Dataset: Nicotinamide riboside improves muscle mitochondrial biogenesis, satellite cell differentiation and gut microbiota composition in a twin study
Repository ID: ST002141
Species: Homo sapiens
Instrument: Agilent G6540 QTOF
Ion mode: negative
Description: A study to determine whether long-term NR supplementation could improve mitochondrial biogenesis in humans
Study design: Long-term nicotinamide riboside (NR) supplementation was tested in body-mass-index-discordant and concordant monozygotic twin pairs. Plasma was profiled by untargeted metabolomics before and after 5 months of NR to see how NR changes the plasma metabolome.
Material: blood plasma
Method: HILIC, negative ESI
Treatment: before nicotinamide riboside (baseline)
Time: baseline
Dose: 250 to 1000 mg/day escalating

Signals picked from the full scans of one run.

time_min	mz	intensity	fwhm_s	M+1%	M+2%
6.56	967.004	2.0e3	125	-	-
6.64	264.992	1.7e3	75	-	-
6.65	356.995	1.5e3	30	-	-
6.68	244.988	1.9e3	12	-	-
6.71	374.990	1.5e3	30	-	-
6.74	422.998	1.6e3	5	-	-
6.94	326.991	1.8e3	17	-	-
6.95	154.062	6.1e3	4	9	-
7.11	173.104	2.8e3	3	-	-
7.29	326.990	1.5e3	22	-	-
7.40	244.988	1.5e3	40	-	-
7.45	264.992	1.6e3	145	-	-
7.55	158.979	2.4e3	6	-	-
7.56	272.960	1.9e3	2	-	-
7.65	347.002	3.0e3	4	-	-
7.65	348.996	1.8e3	4	-	-
7.66	194.989	1.5e3	15	-	-
7.75	374.990	1.5e3	44	-	-
7.92	194.928	2.8e4	3	-	-
7.92	196.925	2.9e3	3	-	-
7.93	96.960	9.4e3	4	-	-
7.94	216.910	2.5e3	5	-	-
8.12	174.956	4.4e3	6	-	-
8.12	304.914	4.4e3	5	-	-
8.12	434.872	3.3e3	4	-	-
8.57	326.991	1.6e3	23	-	-
8.72	276.994	1.8e3	13	-	-
10.00	276.993	1.8e3	4	-	-
10.34	308.997	1.5e3	13	-	-
10.48	244.987	1.9e3	43	-	-
10.52	102.976	1.7e3	34	-	-
10.73	944.944	2.0e3	5	23	-
10.77	994.940	1.9e3	7	-	-
10.94	119.037	1.5e3	7	-	-
10.99	490.996	1.5e3	16	-	-
11.00	418.992	1.5e3	15	-	-
11.01	390.998	2.0e3	49	-	-
11.02	336.996	1.6e3	6	-	-
11.03	550.996	1.6e3	36	-	-
11.03	338.993	1.6e3	12	-	-
11.03	444.995	1.5e3	9	-	-
11.06	604.999	1.6e3	38	-	-
11.07	322.994	1.9e3	15	-	-
11.07	628.999	1.5e3	54	-	-
11.08	502.996	1.6e3	15	-	-
11.08	486.999	1.6e3	20	-	-
11.08	390.994	1.6e3	12	-	-
11.08	584.997	1.5e3	33	-	-
11.10	332.998	1.5e3	18	-	-
11.10	392.993	1.5e3	9	-	-
11.11	294.985	2.1e3	19	-	-
11.11	230.990	1.7e3	9	-	-
11.11	526.997	1.6e3	18	-	-
11.11	318.990	1.5e3	6	-	-
11.11	474.996	1.5e3	15	-	-
11.11	394.989	1.5e3	26	-	-
11.12	450.993	1.9e3	25	-	-
11.12	458.993	1.8e3	50	-	-
11.12	634.999	1.5e3	45	-	-
11.13	384.994	1.8e3	17	-	-
11.13	372.996	1.6e3	20	-	-
11.13	386.991	1.5e3	12	-	-
11.16	522.997	1.7e3	43	-	-
11.17	480.997	1.6e3	20	-	-
11.17	341.001	1.6e3	12	-	-
11.17	484.997	1.5e3	15	-	-
11.18	464.997	1.5e3	31	-	-
11.18	360.994	1.5e3	18	-	-
11.20	244.988	2.5e3	29	-	-
11.20	318.985	2.0e3	23	-	-
11.20	354.995	1.7e3	20	-	-
11.20	540.996	1.5e3	35	-	-
11.20	404.998	1.5e3	12	-	-
11.21	524.998	1.5e3	14	-	-
11.21	430.995	1.5e3	29	-	-
11.22	418.993	1.7e3	18	-	-
11.22	382.997	1.6e3	64	-	-
11.23	368.989	1.7e3	57	-	-
11.24	444.990	1.8e3	20	-	-
11.24	340.996	1.7e3	81	-	-
11.24	230.988	1.5e3	57	-	-
11.24	442.994	1.5e3	52	-	-
11.25	336.991	1.5e3	23	-	-
11.26	306.997	2.0e3	20	-	-
11.26	394.991	1.5e3	6	-	-
11.28	597.000	1.6e3	44	-	-
11.28	666.999	1.5e3	90	-	-
11.29	454.999	1.6e3	35	-	-
11.29	366.991	1.5e3	7	-	-
11.30	356.995	2.0e3	39	-	-
11.31	450.996	1.6e3	7	-	-
11.31	332.998	1.6e3	51	-	-
11.32	338.994	2.0e3	29	-	-
11.32	474.992	1.5e3	4	-	-
11.33	392.988	1.6e3	12	-	-
11.33	433.000	1.6e3	7	-	-
11.34	544.997	1.5e3	35	-	-
11.35	402.994	1.5e3	73	-	-
11.36	294.987	2.0e3	48	-	-
11.37	396.994	2.1e3	27	-	-
